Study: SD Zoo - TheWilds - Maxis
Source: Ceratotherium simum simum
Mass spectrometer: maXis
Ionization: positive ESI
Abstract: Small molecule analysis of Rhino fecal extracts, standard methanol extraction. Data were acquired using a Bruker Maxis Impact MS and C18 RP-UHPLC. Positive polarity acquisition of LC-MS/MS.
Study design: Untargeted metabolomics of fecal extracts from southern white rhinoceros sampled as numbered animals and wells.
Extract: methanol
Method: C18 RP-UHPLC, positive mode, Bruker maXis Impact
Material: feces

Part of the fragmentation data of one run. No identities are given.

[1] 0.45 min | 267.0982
- Small (≤ 10 %): 167.0764 / 166.0865 / 153.0439 / 151.0574 / 135.0321 / 121.0660 / 94.0672
- Large (> 10 %): 152.0573 / 150.0548 / 137.0466 / 136.0623 / 122.0613

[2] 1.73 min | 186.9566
- Small (≤ 10 %): 84.9590
- Large (> 10 %): 162.0554 / 144.0444 / 116.0496 / 89.0397

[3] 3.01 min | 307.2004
- Small (≤ 10 %): 305.1529 / 289.0728 / 263.0673 / 259.0877 / 249.1078 / 201.0555 / 164.0710 / 147.0658 / 128.0510 / 123.0438 / 103.0544
- Large (> 10 %): 307.2005 / 305.0925 / 192.0657 / 166.0861 / 146.0603 / 120.0798

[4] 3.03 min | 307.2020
- Small (≤ 10 %): 287.0807 / 277.0955 / 259.0872 / 166.0842
- Large (> 10 %): 307.2016 / 305.0915 / 263.0706 / 146.0602 / 120.0800

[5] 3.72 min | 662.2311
- Large (> 10 %): 313.1072 / 296.1004 / 295.0968 / 267.1020

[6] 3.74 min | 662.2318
- Large (> 10 %): 313.1069 / 296.1005 / 295.0967 / 267.1016

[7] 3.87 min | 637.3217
- Small (≤ 10 %): 635.2974 / 591.2798 / 471.2684 / 321.1440 / 307.1522 / 257.1265 / 245.1296 / 148.0741
- Large (> 10 %): 637.3238 / 514.2546 / 512.2377 / 470.2637 / 469.2565 / 345.1791 / 344.1732 / 343.1655 / 306.1524 / 305.1498 / 303.1341 / 288.1429 / 287.1392

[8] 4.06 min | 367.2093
- Small (≤ 10 %): 359.0854 / 278.1186 / 209.0789 / 181.0828
- Large (> 10 %): 367.2081 / 365.1971 / 291.1322 / 290.1263 / 277.1180 / 276.1090 / 263.1396 / 259.1046 / 249.1264 / 231.1101 / 218.0996 / 217.0972 / 203.1172 / 189.1024 / 175.0780 / 173.0601 / 123.0427 / 95.0513

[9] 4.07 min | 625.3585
- Small (≤ 10 %): 594.3352 / 558.0173 / 477.9883 / 469.2524 / 344.1737
- Large (> 10 %): 623.0320 / 622.0285 / 593.3334 / 540.0067 / 468.2498

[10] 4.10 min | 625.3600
- Small (≤ 10 %): 593.3334 / 558.0170 / 477.9900 / 469.2525 / 344.1747
- Large (> 10 %): 623.0306 / 622.0285 / 540.0066 / 468.2501

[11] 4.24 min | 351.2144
- Small (≤ 10 %): 335.0970 / 331.2056 / 331.1104 / 319.0726 / 223.0944 / 217.0911 / 189.0921 / 187.0762 / 181.0843 / 164.0718 / 151.0771 / 150.0934 / 133.1022 / 123.0771
- Large (> 10 %): 351.2127 / 349.2014 / 349.1199 / 334.0914 / 333.0878 / 305.0921 / 210.0584 / 149.0600

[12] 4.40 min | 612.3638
- Small (≤ 10 %): 609.3619 / 489.2858 / 486.2655 / 484.2748 / 319.1648 / 126.0920
- Large (> 10 %): 612.3643 / 488.2856 / 487.2816

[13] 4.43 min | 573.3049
- Small (≤ 10 %): 390.2503 / 389.2503 / 313.1198 / 287.1397 / 254.1794 / 244.1891 / 241.1723 / 239.1534 / 227.1558 / 225.1416 / 148.0756
- Large (> 10 %): 573.3057 / 556.3015 / 555.2969 / 268.1571 / 256.1888 / 255.1861 / 243.1863

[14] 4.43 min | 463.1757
- Small (≤ 10 %): 446.1734 / 337.2487 / 323.1259 / 320.1017 / 319.1020 / 263.1063 / 159.0800 / 157.0995 / 145.0653
- Large (> 10 %): 445.1679 / 428.1544 / 427.1525 / 409.1428 / 305.1193 / 295.0977 / 254.0888 / 253.0849 / 241.0853 / 225.0909 / 156.0099 / 133.0641 / 107.0501

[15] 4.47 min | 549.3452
- Small (≤ 10 %): 426.2706
- Large (> 10 %): 549.3434 / 425.2667 / 424.2599 / 301.1868 / 300.1834 / 299.1760

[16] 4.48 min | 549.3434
- Small (≤ 10 %): 426.2679
- Large (> 10 %): 549.3441 / 425.2675 / 424.2579 / 301.1851 / 300.1835 / 299.1754

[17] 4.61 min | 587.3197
- Small (≤ 10 %): 585.2855 / 449.1930 / 390.2474 / 327.1381 / 313.1884 / 313.1237 / 303.1296 / 283.1427 / 195.0990 / 137.0582 / 123.0426
- Large (> 10 %): 587.3273 / 556.2965 / 555.2999 / 448.1896 / 389.2453 / 329.1485 / 287.1408 / 257.1292 / 256.1904 / 255.1869 / 243.1850

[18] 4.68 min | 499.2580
- Small (≤ 10 %): 496.3081 / 404.2827 / 323.1430 / 309.1259 / 288.1173 / 270.1095 / 237.1097 / 231.0891 / 197.0826 / 193.0859 / 181.0843
- Large (> 10 %): 499.2654 / 306.1303 / 305.1273 / 287.1177 / 269.1064

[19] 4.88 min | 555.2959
- Small (≤ 10 %): 555.2936 / 432.1984 / 388.2327 / 209.0804 / 181.0874
- Large (> 10 %): 553.2845 / 313.1191 / 256.1897 / 255.1855 / 243.1877

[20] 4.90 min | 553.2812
- Small (≤ 10 %): 551.4181 / 550.4064 / 535.2657 / 523.2273 / 480.2570 / 433.1977 / 420.2260 / 418.2143 / 389.2438 / 386.2146 / 372.2083 / 344.2134 / 336.2572 / 313.1180 / 267.1504 / 256.1898 / 243.1856
- Large (> 10 %): 553.2808 / 432.1921 / 388.2383 / 387.2310 / 255.1862

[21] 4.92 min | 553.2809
- Small (≤ 10 %): 551.4136 / 523.2381 / 450.3165 / 420.2293 / 418.2110 / 392.2012 / 372.2075 / 359.2366 / 359.1938 / 336.2559 / 313.1214 / 253.1701 / 226.1473
- Large (> 10 %): 553.2808 / 550.4117 / 433.1950 / 432.1926 / 389.2423 / 388.2374 / 387.2297 / 267.1499 / 255.1860

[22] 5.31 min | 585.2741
- Small (≤ 10 %): 556.2747 / 553.2429 / 528.2618 / 446.1729 / 295.1471 / 285.1250 / 277.0976 / 255.1468 / 197.0798 / 193.0823 / 139.0075 / 121.0637
- Large (> 10 %): 585.2726 / 583.2647 / 567.2555 / 565.2436 / 555.2629 / 331.0801 / 281.1312 / 271.1463 / 267.1184 / 245.1710

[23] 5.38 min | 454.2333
- Small (≤ 10 %): 407.1802 / 242.1446 / 187.1463
- Large (> 10 %): 423.2160 / 422.2105 / 405.2017 / 404.1949 / 393.1673 / 379.2184 / 378.2187 / 377.2051 / 376.2031 / 363.1924 / 362.1859 / 348.1666 / 347.1648 / 317.1509 / 315.1361 / 273.1600 / 271.1451 / 270.1349 / 241.1363

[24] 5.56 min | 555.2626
- Small (≤ 10 %): 511.2651 / 496.2453 / 495.2369 / 483.2376 / 482.2316 / 481.2292 / 467.2133 / 437.1941 / 432.1908 / 419.1781 / 418.1739 / 388.2033 / 352.1680 / 295.1201 / 285.2386 / 267.1153 / 243.1125 / 241.1340 / 181.0840
- Large (> 10 %): 555.2594 / 538.2531 / 537.2500

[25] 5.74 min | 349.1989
- Small (≤ 10 %): 193.0810 / 165.0912 / 137.0492 / 135.0829 / 125.0601 / 111.0429 / 107.0854
- Large (> 10 %): 349.1974

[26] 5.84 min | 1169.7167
- Small (≤ 10 %): 918.5246 / 528.2972 / 439.2587 / 332.1855 / 326.1715 / 129.1010
- Large (> 10 %): 1169.7238

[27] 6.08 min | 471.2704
- Small (≤ 10 %): 109.1030
- Large (> 10 %): 300.2618 / 299.2576 / 155.0096 / 98.9851 / 95.0864

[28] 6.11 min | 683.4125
- Small (≤ 10 %): 623.3914 / 435.3275 / 405.2194 / 397.2034 / 339.1438 / 295.1170 / 277.1358 / 255.1225 / 210.0813 / 209.0847 / 195.1004 / 193.0892 / 181.0841 / 179.0669 / 177.0882 / 123.0428 / 109.1021
- Large (> 10 %): 683.4127

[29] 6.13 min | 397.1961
- Small (≤ 10 %): 395.1788 / 379.3130 / 379.1871 / 302.2133 / 243.0621 / 215.1798 / 209.0739 / 181.0878 / 159.1174 / 151.0750 / 147.1167 / 123.0418 / 119.0876 / 81.0690
- Large (> 10 %): 397.1993

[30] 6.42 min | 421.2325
- Small (≤ 10 %): 363.1774 / 309.1219 / 307.1515 / 189.0416 / 181.0818 / 179.0685 / 175.1495 / 175.0719 / 157.0183 / 135.1197 / 123.0435 / 81.0709
- Large (> 10 %): 421.2303 / 419.1812 / 321.1445 / 221.0556 / 203.0441 / 146.9812

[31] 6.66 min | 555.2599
- Small (≤ 10 %): 552.2800 / 537.2484 / 535.2827 / 525.2831 / 523.2692 / 293.1711 / 237.1061 / 195.0950
- Large (> 10 %): 555.2625 / 553.2811 / 465.2312 / 123.0419

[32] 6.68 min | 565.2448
- Small (≤ 10 %): 563.3508 / 537.2493 / 506.2214 / 466.7362 / 433.2916 / 282.2833 / 277.1807 / 267.1202 / 253.1053 / 209.0806 / 197.0796 / 181.0876 / 161.0976 / 137.0629 / 123.0823 / 123.0429
- Large (> 10 %): 565.2467

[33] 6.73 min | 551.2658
- Small (≤ 10 %): 549.3671 / 549.2864 / 535.2726 / 526.2839 / 525.2873 / 524.2322 / 494.2659 / 481.2896 / 479.2838 / 463.2166 / 435.2236 / 419.1898 / 281.1355 / 137.0591 / 123.0801 / 123.0434
- Large (> 10 %): 551.2654 / 523.2313 / 522.2269

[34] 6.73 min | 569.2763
- Small (≤ 10 %): 567.3120 / 566.2500 / 541.2691 / 524.2546 / 523.2794 / 479.2402 / 365.1907 / 327.1372 / 325.1620 / 309.1371 / 309.1023 / 295.1511 / 281.1370 / 251.1287 / 237.1058 / 235.1269 / 193.0852 / 175.1441 / 139.0739
- Large (> 10 %): 569.2783 / 567.2564 / 137.0578

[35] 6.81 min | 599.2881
- Small (≤ 10 %): 568.2633 / 565.2479 / 525.2542 / 513.2444 / 493.2234 / 466.2102 / 451.2059 / 415.2644 / 295.1548 / 269.1393 / 237.1099 / 209.0776 / 181.0821 / 133.0871 / 123.0426
- Large (> 10 %): 599.2866 / 567.2589 / 543.2556 / 542.2529 / 512.2395 / 511.2341 / 510.2294

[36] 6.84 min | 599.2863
- Small (≤ 10 %): 565.2391 / 527.2274 / 513.2505 / 494.2267 / 493.2343 / 467.2194 / 466.2133 / 313.1628 / 311.1457 / 181.0844 / 179.1041 / 137.0593 / 123.0423
- Large (> 10 %): 599.2815 / 568.2669 / 567.2615 / 544.2571 / 543.2553 / 542.2513 / 512.2432 / 511.2359 / 510.2259

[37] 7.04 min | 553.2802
- Small (≤ 10 %): 551.3482 / 525.2787 / 481.3057 / 479.2263 / 265.1043 / 253.1038 / 251.1204 / 209.0819 / 177.1303 / 146.9980 / 139.0820 / 123.0426
- Large (> 10 %): 553.2814 / 551.2651 / 311.1475 / 197.0790

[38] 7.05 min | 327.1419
- Large (> 10 %): 325.1608 / 323.1489 / 255.1209 / 209.0762 / 197.0781 / 189.1644 / 186.2224 / 183.0611 / 153.1305 / 123.0423 / 121.0625 / 113.0946 / 107.0841 / 95.0169

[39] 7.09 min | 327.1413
- Small (≤ 10 %): 237.1009 / 155.1086
- Large (> 10 %): 255.1182 / 187.2211 / 186.2226 / 123.0823 / 121.0627

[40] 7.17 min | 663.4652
- Small (≤ 10 %): 661.3796 / 323.1566 / 297.1318 / 237.1150 / 181.0844 / 123.0436
- Large (> 10 %): 663.4667

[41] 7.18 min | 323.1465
- Large (> 10 %): 221.0707 / 186.2211 / 123.0820 / 121.1012 / 107.0836

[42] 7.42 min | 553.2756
- Small (≤ 10 %): 551.2072 / 550.2522 / 536.2824 / 525.2956 / 479.2431 / 478.2337 / 435.2574 / 435.2086 / 365.1893 / 309.1772 / 267.1198 / 237.1124 / 235.1287 / 207.0959 / 197.0792 / 165.0533 / 149.1299 / 139.0756 / 137.0586
- Large (> 10 %): 553.2820 / 551.2651 / 535.2703

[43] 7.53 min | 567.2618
- Small (≤ 10 %): 526.2515 / 325.1652 / 307.1532 / 299.3073 / 295.1478 / 282.2831 / 237.1448 / 209.0802 / 181.0798 / 164.0791 / 137.0608 / 125.0313 / 123.0436
- Large (> 10 %): 567.2621 / 565.2844 / 539.2615 / 525.2451 / 524.2441 / 523.2676 / 511.2402 / 510.2238 / 495.2746

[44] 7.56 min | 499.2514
- Large (> 10 %): 499.2484 / 311.1442 / 309.1695 / 295.1517 / 255.1217 / 253.1409 / 249.1084 / 237.1112 / 225.0724 / 221.1152 / 209.0788 / 197.0802 / 195.0984 / 195.0633 / 193.0861 / 181.0842 / 163.0714 / 139.0734 / 137.0570 / 135.0774 / 123.0419 / 121.0607

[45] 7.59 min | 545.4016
- Small (≤ 10 %): 311.1525 / 295.1484 / 255.1220 / 235.1301 / 209.0784 / 195.0983 / 181.0842
- Large (> 10 %): 545.4036 / 123.0407

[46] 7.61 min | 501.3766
- Small (≤ 10 %): 311.1636 / 309.1687 / 295.1535 / 291.1624 / 251.1242 / 239.1212 / 235.1317 / 209.0802 / 195.0991 / 193.1196 / 193.0828 / 179.1027 / 80.0241
- Large (> 10 %): 501.3766 / 255.1192 / 223.0929 / 181.0847 / 137.0568 / 123.0426

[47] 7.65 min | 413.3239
- Small (≤ 10 %): 331.2143 / 239.0905 / 237.1504 / 223.0892 / 207.0968 / 181.0767 / 137.0592 / 124.0444
- Large (> 10 %): 413.3235 / 221.1170 / 209.0788 / 123.0427

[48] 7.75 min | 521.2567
- Small (≤ 10 %): 519.3623 / 519.2531 / 493.2591 / 463.2329 / 462.2392 / 449.2735 / 448.2283 / 434.2419 / 387.1909 / 335.1835 / 253.1414 / 251.1235 / 225.0701 / 181.0824 / 163.0725
- Large (> 10 %): 521.2563

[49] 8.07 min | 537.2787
- Small (≤ 10 %): 535.2136 / 510.2885 / 509.2974 / 509.2445 / 508.2507 / 507.2813 / 463.2744 / 449.2846 / 449.2265 / 355.0704 / 341.1542 / 299.0617 / 295.1481 / 285.0108 / 237.1090 / 193.0833 / 177.0879 / 125.0197 / 123.0836 / 123.0437
- Large (> 10 %): 537.2844 / 535.2683

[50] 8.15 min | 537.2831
- Small (≤ 10 %): 509.2750 / 449.2407 / 437.2602 / 355.0762 / 351.2128 / 329.0899 / 293.1774 / 293.1347 / 279.1159 / 251.1238 / 235.1361 / 223.0961 / 209.0773 / 183.0661 / 181.0852 / 153.0218 / 97.0667
- Large (> 10 %): 537.2842 / 535.2744 / 295.1487 / 237.1078 / 123.0426

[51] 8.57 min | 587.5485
- Small (≤ 10 %): 558.0076 / 341.1537 / 329.1534 / 325.1632 / 323.1442 / 283.1155 / 271.1169 / 267.1195 / 265.1070 / 223.0952 / 216.9208 / 197.0819 / 181.0854 / 169.0864 / 164.0808 / 159.1198 / 139.0701 / 138.0639 / 137.0573
- Large (> 10 %): 587.5505 / 255.1194 / 123.0434

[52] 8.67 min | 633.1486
- Small (≤ 10 %): 631.3195 / 630.3235 / 353.2018 / 327.1671 / 269.1277 / 253.1442 / 253.1085 / 251.1302 / 223.0956 / 209.0796 / 195.0948 / 183.0640 / 182.0887 / 181.0836 / 179.0718 / 138.0676 / 137.0581
- Large (> 10 %): 633.1487 / 329.1559 / 255.1195 / 197.0799 / 123.0411

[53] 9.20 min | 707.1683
- Small (≤ 10 %): 705.4603 / 705.3646 / 401.2042 / 385.1777 / 355.0694 / 343.1744 / 341.1571 / 329.1650 / 325.1620 / 301.0660 / 269.1327 / 255.1188 / 249.1115 / 237.1112 / 211.0907 / 197.0828 / 195.0960 / 183.0638 / 181.0847 / 165.0528 / 123.0424
- Large (> 10 %): 707.1689

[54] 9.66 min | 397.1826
- Small (≤ 10 %): 263.1213 / 255.1709 / 249.1509 / 183.0631
- Large (> 10 %): 395.3441 / 394.3462 / 267.1161 / 255.1226 / 239.0872 / 237.1090 / 235.1273 / 223.0940 / 211.0939 / 209.0779 / 207.0972 / 193.0836 / 181.0831 / 179.1065 / 179.0690 / 137.0577 / 134.0956 / 123.0418

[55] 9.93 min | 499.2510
- Large (> 10 %): 497.2564 / 369.1862 / 309.1642 / 295.1528 / 255.1190 / 253.1417 / 253.1025 / 251.1234 / 237.1478 / 237.1097 / 235.1286 / 209.0786 / 197.0795 / 195.0988 / 193.0830 / 181.0828 / 179.1038 / 179.0669 / 177.0883 / 165.0532 / 137.0565 / 123.0419

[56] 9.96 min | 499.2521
- Large (> 10 %): 497.2714 / 311.1487 / 309.1640 / 295.1509 / 269.1370 / 255.1211 / 253.1415 / 251.1249 / 237.1088 / 235.1308 / 223.0949 / 221.1149 / 209.0754 / 197.0782 / 195.0989 / 193.0845 / 183.0627 / 181.0832 / 179.0672 / 137.0588 / 123.0416 / 121.0649

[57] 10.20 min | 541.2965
- Large (> 10 %): 541.2913 / 539.2797 / 353.1905 / 351.1773 / 311.1450 / 295.1514 / 293.1732 / 293.1339 / 267.1220 / 251.1260 / 237.1102 / 223.0922 / 209.0794 / 195.0992 / 193.0820 / 183.0620 / 181.0843 / 179.1048 / 179.0685 / 137.0578 / 123.0409 / 121.0629

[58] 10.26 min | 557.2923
- Large (> 10 %): 557.2887 / 555.2800 / 329.1581 / 311.1476 / 309.1678 / 295.1526 / 293.1386 / 267.1195 / 255.1195 / 253.1057 / 237.1094 / 235.1313 / 223.0929 / 209.0800 / 197.0779 / 195.0996 / 193.0833 / 183.0616 / 181.0820 / 179.0700 / 137.0559 / 123.0418

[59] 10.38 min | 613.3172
- Large (> 10 %): 610.3402 / 329.1522 / 325.1612 / 323.1443 / 313.1627 / 311.1473 / 309.1666 / 307.1525 / 295.1511 / 255.1174 / 237.1108 / 223.0930 / 209.0799 / 197.0801 / 195.0992 / 193.0823 / 181.0841 / 179.1037 / 179.0674 / 158.9638 / 137.0582 / 123.0417

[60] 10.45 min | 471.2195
- Large (> 10 %): 471.2173 / 469.2462 / 341.1540 / 281.1386 / 267.1191 / 255.1197 / 253.1387 / 251.1227 / 237.1087 / 223.0944 / 221.1170 / 210.0807 / 209.0788 / 207.0985 / 197.0773 / 195.1008 / 193.0830 / 181.0832 / 179.1070 / 179.0646 / 137.0559 / 123.0422
